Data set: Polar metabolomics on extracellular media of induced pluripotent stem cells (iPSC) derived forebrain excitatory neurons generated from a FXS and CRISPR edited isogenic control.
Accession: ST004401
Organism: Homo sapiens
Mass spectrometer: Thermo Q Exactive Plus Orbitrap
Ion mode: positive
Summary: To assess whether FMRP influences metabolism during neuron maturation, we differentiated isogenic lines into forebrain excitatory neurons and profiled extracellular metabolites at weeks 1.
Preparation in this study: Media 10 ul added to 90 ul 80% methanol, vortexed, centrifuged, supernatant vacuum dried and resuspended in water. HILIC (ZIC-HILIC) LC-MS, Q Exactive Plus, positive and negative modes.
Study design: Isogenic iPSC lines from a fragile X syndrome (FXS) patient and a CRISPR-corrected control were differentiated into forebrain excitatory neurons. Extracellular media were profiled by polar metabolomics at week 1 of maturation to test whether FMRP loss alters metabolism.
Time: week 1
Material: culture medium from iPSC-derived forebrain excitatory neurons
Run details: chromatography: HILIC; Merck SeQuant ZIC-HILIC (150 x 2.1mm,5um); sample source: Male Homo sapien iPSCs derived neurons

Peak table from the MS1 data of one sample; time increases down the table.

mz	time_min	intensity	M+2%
141.139	4.63	3.2e4	-
89.060	4.63	2.6e4	-
393.297	4.66	5.1e4	-
335.158	4.66	4.5e4	-
152.107	4.66	3.7e4	-
115.087	4.68	4.5e5	-
113.071	4.68	4.3e5	-
126.066	4.68	3.1e5	-
210.134	4.68	2.0e5	-
87.092	4.68	1.6e5	-
164.093	4.68	1.2e5	-
90.055	4.68	7.6e4	-
96.056	4.68	6.8e4	-
111.075	4.68	6.1e4	-
175.123	4.68	4.9e4	-
194.104	4.68	4.1e4	-
208.181	4.68	3.9e4	-
76.076	4.70	1.7e5	-
267.077	4.70	1.7e5	-
227.085	4.70	1.6e5	-
164.067	4.70	1.0e5	-
250.043	4.70	8.4e4	-
113.091	4.70	7.8e4	-
98.080	4.70	7.8e4	-
84.045	4.70	6.5e4	-
160.097	4.70	6.5e4	-
170.118	4.70	5.0e4	-
203.111	4.70	4.9e4	-
163.133	4.70	4.5e4	-
254.175	4.70	4.0e4	-
478.165	4.73	6.8e4	-
109.101	4.73	4.9e4	-
163.098	4.75	2.7e5	-
86.061	4.75	2.5e5	-
209.096	4.75	1.8e5	-
212.106	4.75	1.0e5	-
195.088	4.75	1.0e5	-
100.051	4.75	8.7e4	-
121.078	4.78	3.8e5	-
146.118	4.78	3.2e5	-
93.070	4.78	2.0e5	-
77.038	4.78	1.6e5	-
218.139	4.78	1.5e5	-
169.072	4.78	1.4e5	-
157.134	4.78	1.4e5	-
265.112	4.78	1.1e5	-
237.087	4.80	1.6e5	-
280.121	4.82	3.5e5	-
89.080	4.82	1.9e5	-
261.121	4.82	1.6e5	-
186.124	4.82	1.5e5	-
213.094	4.82	1.3e5	-
104.061	4.82	6.6e4	-
351.124	4.85	4.3e5	-
165.078	4.85	1.3e5	-
145.097	4.85	1.2e5	-
279.159	4.85	1.1e5	-
172.112	4.85	9.2e4	-
397.111	4.87	4.5e5	-
166.073	4.87	4.2e5	-
166.068	4.87	3.7e5	-
310.128	4.87	2.5e5	-
208.097	4.87	2.3e5	-
193.095	4.87	2.2e5	-
596.127	4.87	1.7e5	-
440.094	4.87	1.7e5	-
552.164	4.90	3.1e5	-
534.191	4.90	2.0e5	-
154.053	4.90	2.0e5	-
94.066	4.90	1.6e5	-
106.065	4.90	1.4e5	-
132.081	4.90	1.3e5	-
369.112	4.92	3.7e5	-
421.138	4.92	2.1e5	-
404.218	4.92	2.0e5	-
251.054	4.92	1.7e5	-
518.213	4.94	3.5e5	-
470.143	4.94	2.8e5	-
391.094	4.94	2.8e5	-
79.055	4.94	1.6e5	-
97.160	4.94	1.1e5	-
257.147	4.97	2.1e5	-
87.056	4.97	1.3e5	-
562.178	4.97	1.3e5	-
161.108	4.99	2.6e5	-
121.088	4.99	2.2e5	-
137.082	4.99	1.6e5	-
172.116	5.01	4.2e5	-
120.040	5.01	3.8e5	-
166.019	5.01	3.1e5	-
192.102	5.01	2.5e5	-
182.081	5.01	1.7e5	-
270.108	5.01	1.3e5	-
325.191	5.04	1.8e5	-
333.148	5.06	2.0e5	-
143.082	5.06	1.4e5	-
400.101	5.06	9.3e4	-
136.076	5.09	3.5e5	-
252.049	5.09	2.0e5	-
109.076	5.09	1.7e5	-
374.023	5.09	1.6e5	-
179.093	5.09	1.3e5	-
261.121	5.09	1.3e5	-
170.065	5.09	1.3e5	-
116.107	5.09	1.1e5	-
275.103	5.09	1.0e5	-
114.128	5.09	1.0e5	-
230.139	5.09	7.5e4	-
153.077	5.09	6.7e4	-
139.098	5.11	4.1e5	-
121.078	5.11	3.7e5	-
253.122	5.11	3.5e5	-
122.097	5.11	2.4e5	-
302.125	5.11	2.4e5	-
148.087	5.11	1.8e5	-
198.080	5.11	1.7e5	-
89.080	5.11	1.6e5	-
172.133	5.11	8.5e4	-
446.168	5.11	8.4e4	-
137.071	5.11	7.9e4	-
279.093	5.11	6.6e4	-
302.103	5.11	6.0e4	-
206.117	5.11	5.1e4	-
106.074	5.11	4.3e4	-
175.002	5.13	2.3e5	-
151.087	5.13	7.2e4	-
187.116	5.13	6.9e4	-
96.056	5.13	5.4e4	-
331.064	5.16	2.7e5	-
244.097	5.16	2.3e5	-
277.199	5.16	2.1e5	-
280.121	5.16	2.0e5	-
128.071	5.16	1.8e5	-
149.082	5.16	1.7e5	-
154.098	5.16	1.5e5	-
97.992	5.16	1.5e5	-
228.232	5.16	9.1e4	-
117.066	5.16	8.5e4	-
188.093	5.16	8.0e4	-
128.107	5.16	7.6e4	-
541.147	5.16	7.0e4	-
100.051	5.16	6.4e4	-
335.158	5.16	5.4e4	-
109.101	5.16	4.3e4	-
70.066	5.18	1.6e5	-
204.102	5.18	1.6e5	-
128.082	5.18	1.6e5	-
212.106	5.18	1.2e5	-
214.144	5.18	1.2e5	-
142.086	5.18	1.1e5	-
139.087	5.18	1.0e5	-
218.103	5.18	9.9e4	-
158.081	5.18	8.8e4	-
174.113	5.18	8.4e4	-
170.092	5.18	7.5e4	-
133.076	5.18	7.3e4	-
105.074	5.18	7.0e4	-
153.066	5.18	6.9e4	-
428.276	5.18	6.8e4	-
123.092	5.18	6.5e4	-
167.154	5.18	6.5e4	-
210.197	5.18	6.2e4	-
103.087	5.18	5.8e4	-
134.060	5.18	5.5e4	-
157.989	5.18	5.4e4	-
147.055	5.18	5.4e4	-
216.123	5.18	5.4e4	-
265.112	5.18	4.9e4	-
175.119	5.18	4.6e4	-
129.055	5.18	4.4e4	-
122.071	5.21	2.6e5	-
139.018	5.21	2.4e5	-
112.051	5.21	2.1e5	-
138.043	5.21	1.2e5	-
405.200	5.21	8.6e4	-
179.154	5.21	8.1e4	-
250.043	5.21	8.0e4	-
182.104	5.21	7.5e4	-
192.138	5.21	5.9e4	-
106.053	5.21	5.6e4	-
169.108	5.21	4.6e4	-
105.066	5.21	3.3e4	-
123.041	5.23	3.1e5	-
118.091	5.23	1.1e5	-
178.072	5.23	8.6e4	-
115.050	5.23	7.6e4	-
176.093	5.23	7.0e4	-
135.067	5.23	5.9e4	-
145.069	5.23	5.6e4	-
122.060	5.23	4.8e4	-
182.118	5.23	4.1e4	-
206.025	5.25	2.2e5	-
158.154	5.25	1.8e5	-
180.102	5.25	1.5e5	-
217.097	5.25	1.2e5	-
129.066	5.25	1.2e5	-
161.096	5.25	9.6e4	-
138.103	5.25	9.6e4	-
284.197	5.25	6.7e4	-
303.123	5.25	6.2e4	-
150.091	5.25	5.7e4	-
222.099	5.25	5.5e4	-
187.098	5.25	4.7e4	-
102.055	5.25	4.6e4	-
227.103	5.25	4.2e4	-
144.928	5.25	4.1e4	-
207.107	5.28	2.9e5	-
137.065	5.28	2.4e5	-
137.082	5.28	2.4e5	-
145.134	5.28	2.1e5	-
128.954	5.28	1.9e5	-
163.098	5.28	1.7e5	-
152.082	5.28	1.6e5	-
250.093	5.28	1.6e5	-
134.071	5.28	1.5e5	-
216.066	5.28	1.5e5	-
210.113	5.28	1.5e5	-
232.040	5.28	1.4e5	-
120.102	5.28	1.3e5	-
175.098	5.28	1.2e5	-
169.134	5.28	9.3e4	-
157.097	5.28	9.2e4	-
150.055	5.28	7.8e4	-
124.076	5.28	7.3e4	-
416.373	5.28	6.3e4	-
207.101	5.28	6.3e4	-
182.092	5.28	5.9e4	-
186.033	5.28	5.6e4	-
253.085	5.28	5.5e4	-
195.113	5.28	5.3e4	-
283.165	5.28	4.9e4	-
159.077	5.28	4.3e4	-
208.170	5.28	3.8e4	-
244.118	5.30	2.4e5	-
159.113	5.30	1.9e5	-
84.081	5.30	1.8e5	-
139.123	5.30	1.6e5	-
146.081	5.30	1.3e5	-
141.066	5.30	1.1e5	-
213.123	5.30	1.1e5	-
169.076	5.30	1.0e5	-
268.140	5.30	9.0e4	-
96.045	5.30	9.0e4	-
160.097	5.30	7.6e4	-
123.067	5.30	7.3e4	-
178.098	5.30	6.7e4	-
200.054	5.30	6.2e4	-
162.103	5.30	6.1e4	-
116.082	5.30	5.3e4	-
142.061	5.30	4.7e4	-
143.154	5.30	4.6e4	-
205.109	5.30	4.2e4	-
156.077	5.33	2.8e5	-
176.066	5.33	2.7e5	-
313.176	5.33	1.2e5	-
118.091	5.33	1.1e5	-
110.060	5.33	1.0e5	-
130.050	5.33	7.8e4	-
177.114	5.33	7.6e4	-
159.092	5.33	5.2e4	-
156.981	5.33	4.7e4	-
217.155	5.35	4.4e5	-
144.102	5.35	4.0e5	-
100.076	5.35	1.4e5	-
383.217	5.35	1.0e5	-
198.113	5.35	9.9e4	-
268.104	5.35	9.2e4	-
208.133	5.35	7.7e4	-
150.128	5.35	7.5e4	-
178.109	5.35	7.0e4	-
185.129	5.35	6.9e4	-
165.114	5.35	6.5e4	-
112.076	5.35	5.2e4	-
163.087	5.35	5.0e4	-
177.077	5.35	4.4e4	-
221.092	5.37	1.8e5	-
370.233	5.37	1.7e5	-
98.060	5.37	1.7e5	-
132.109	5.37	1.7e5	-
129.139	5.37	1.7e5	-
155.154	5.37	1.3e5	-
212.085	5.37	1.2e5	-
118.082	5.37	1.2e5	-
132.087	5.37	1.1e5	-
152.071	5.37	1.0e5	-
209.092	5.37	9.9e4	-
131.163	5.37	9.8e4	-
191.093	5.37	8.5e4	-
168.113	5.37	8.3e4	-
155.093	5.37	7.9e4	-
175.087	5.37	7.7e4	-
252.102	5.37	7.6e4	-
112.112	5.37	5.1e4	-
142.123	5.37	4.1e4	-
82.066	5.37	4.0e4	-
472.176	5.40	3.5e5	-
168.138	5.40	3.0e5	-
132.106	5.40	2.9e5	-
224.092	5.40	1.9e5	-
203.082	5.40	1.4e5	-
158.118	5.40	1.2e5	-
132.094	5.40	9.8e4	-
168.150	5.40	9.7e4	-
132.150	5.40	8.3e4	-
154.123	5.40	7.8e4	-
228.123	5.40	7.2e4	-
97.040	5.40	6.8e4	-
502.410	5.40	5.4e4	-
759.267	5.42	3.1e5	-
521.169	5.42	2.4e5	-
514.312	5.42	1.1e5	-
127.050	5.42	1.0e5	-
132.110	5.42	8.2e4	-
753.250	5.45	4.5e5	-
327.206	5.45	3.1e5	-
710.274	5.45	2.8e5	-
148.097	5.45	2.0e5	-
200.164	5.45	9.3e4	-
126.103	5.45	8.9e4	-
170.118	5.45	6.1e4	-
225.131	5.47	2.2e5	-
169.097	5.47	1.1e5	-
501.182	5.49	3.8e5	-
302.114	5.49	2.3e5	-
235.075	5.52	3.5e5	-
130.123	5.52	3.0e5	-
406.167	5.52	2.9e5	-
76.076	5.52	2.6e5	-
107.061	5.52	2.2e5	-
297.159	5.54	4.1e5	-
312.195	5.54	2.7e5	-
342.169	5.54	2.6e5	-
734.276	5.54	1.9e5	-
263.084	5.56	3.0e5	-
129.102	5.56	2.3e5	-
136.022	5.56	1.3e5	-
409.211	5.59	2.2e5	-
139.123	5.59	2.0e5	-
242.098	5.61	4.3e5	-
119.300	5.61	3.0e5	-
237.319	5.61	2.4e5	-
106.087	5.61	2.1e5	-
79.478	5.61	1.7e5	-
221.095	5.64	4.1e5	-
87.094	5.64	3.2e5	-
88.022	5.64	1.6e5	-
174.149	5.66	2.1e5	-
92.037	5.68	4.2e5	-
105.045	5.71	2.3e5	-
70.074	5.73	3.1e5	-
86.071	5.75	3.2e5	-
771.222	5.75	1.8e5	-
86.105	5.78	3.5e5	-
86.122	5.78	2.7e5	-
86.106	5.80	4.5e5	-
86.101	5.80	3.7e5	-
158.118	5.80	2.6e5	-
678.791	5.80	2.1e5	-
136.022	5.82	2.1e5	-
151.057	5.82	1.8e5	-
501.182	5.85	4.0e5	-
409.211	5.85	2.9e5	-
200.165	5.85	2.0e5	-
88.022	5.85	1.8e5	-
115.076	5.85	1.7e5	-
155.118	5.87	3.0e5	-
515.161	5.87	3.0e5	-
327.206	5.87	2.2e5	-
103.055	5.87	1.6e5	-
87.027	5.89	4.6e5	-
262.128	5.89	4.5e5	-
678.290	5.89	2.3e5	-
106.049	5.89	2.0e5	-
109.064	5.89	2.0e5	-
170.081	5.89	1.4e5	-
342.169	5.89	1.1e5	-
81.920	5.89	1.1e5	-
753.250	5.92	3.6e5	-
127.123	5.92	2.0e5	-
189.067	5.92	1.9e5	-
117.057	5.92	1.8e5	-
105.057	5.92	1.6e5	-
159.076	5.94	3.9e5	-
710.274	5.94	3.1e5	-
302.114	5.94	2.8e5	-
143.073	5.94	2.6e5	-
160.076	5.94	2.1e5	-
236.082	5.94	2.0e5	-
142.065	5.94	1.9e5	-
179.064	5.94	1.7e5	-
370.233	5.94	1.4e5	-
115.054	5.94	1.4e5	-
220.133	5.94	1.3e5	-
125.071	5.97	3.9e5	-
206.094	5.97	3.0e5	-
91.055	5.97	2.3e5	-
781.249	5.97	2.2e5	-
409.187	5.97	8.9e4	-
130.065	5.99	3.6e5	-
188.062	5.99	3.4e5	-
